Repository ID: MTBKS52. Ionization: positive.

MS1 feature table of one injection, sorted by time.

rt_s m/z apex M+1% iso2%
421 100.509 1.7e1 - -
421 313.905 3.0e0 - -
423 111.521 1.0e1 - -
423 119.968 3.0e0 - -
424 158.007 1.9e1 - -
424 145.929 1.0e1 - -
424 117.936 6.0e0 - -
426 169.984 1.9e1 - -
426 171.995 1.6e1 - -
426 115.974 1.4e1 - -
426 102.033 7.1e0 - -
426 529.170 6.1e0 - -
426 102.096 6.1e0 - -
426 100.015 5.1e0 - -
426 114.972 1.1e1 - -
427 112.020 3.3e1 - -
427 159.967 1.3e1 - -
427 159.122 1.0e1 - -
427 145.934 1.5e1 - -
427 301.079 1.2e1 - -
428 360.281 2.1e1 - -
428 125.968 3.0e0 - -
428 383.158 3.6e1 - -
428 365.148 2.7e1 - -
428 528.163 2.1e1 - -
428 374.295 1.9e1 - -
428 135.121 9.1e0 - -
428 130.008 8.4e0 - -
429 177.130 1.5e1 - -
429 264.065 4.1e0 - -
429 294.220 2.9e1 - -
429 145.937 1.6e1 - -
429 712.387 1.1e1 - -
429 101.009 5.1e0 - -
430 111.986 2.4e1 - -
430 163.040 1.5e1 - -
430 277.219 6.1e0 - -
430 113.022 6.1e0 - -
431 112.963 1.2e1 - -
431 131.970 5.1e0 - -
431 139.989 1.3e1 - -
431 138.989 4.1e0 - -
431 101.060 3.0e0 - -
432 201.012 1.0e1 - -
432 199.990 9.1e0 - -
432 157.048 3.0e0 - -
432 153.959 3.0e0 - -
433 365.156 1.5e1 - -
433 165.981 4.1e0 - -
433 159.974 1.0e1 - -
433 102.092 6.1e0 - -
433 167.150 4.1e0 - -
434 169.978 2.1e1 - -
434 139.027 4.1e0 - -
434 223.990 3.0e0 - -
435 154.992 1.7e1 - -
435 199.995 6.1e0 - -
435 149.027 5.1e0 - -
435 130.012 1.2e1 - -
435 102.506 5.1e0 - -
436 528.171 1.6e1 - -
436 110.019 2.4e1 - -
436 145.934 2.0e1 - -
436 391.283 4.1e0 - -
437 127.972 7.0e0 - -
437 331.070 8.1e0 - -
437 112.519 7.8e0 - -
437 140.944 4.1e0 - -
438 165.997 9.1e0 - -
438 109.022 3.0e0 - -
438 110.022 2.3e1 - -
438 112.960 1.0e1 - -
439 111.521 1.0e1 - -
439 158.010 1.8e1 - -
439 241.895 1.6e1 - -
439 139.985 1.6e1 - -
439 156.973 1.5e1 - -
440 171.999 1.7e1 - -
440 275.899 6.1e0 - -
440 100.512 1.2e1 - -
441 126.957 7.1e0 - -
441 137.987 6.1e0 - -
441 100.015 5.1e0 - -
441 113.016 7.1e0 - -
442 111.524 1.6e1 - -
442 114.967 1.1e1 - -
442 139.993 1.5e1 - -
443 111.985 2.3e1 - -
443 117.939 7.9e0 - -
443 102.510 2.0e0 - -
443 243.877 3.0e0 - -
445 100.508 1.7e1 - -
445 155.989 4.1e0 - -
446 169.982 2.2e1 - -
446 100.011 6.1e0 - -
446 178.994 3.0e0 - -
446 179.995 2.0e0 - -
446 102.510 2.0e0 - -
447 117.944 1.1e1 - -
447 101.970 3.0e0 - -
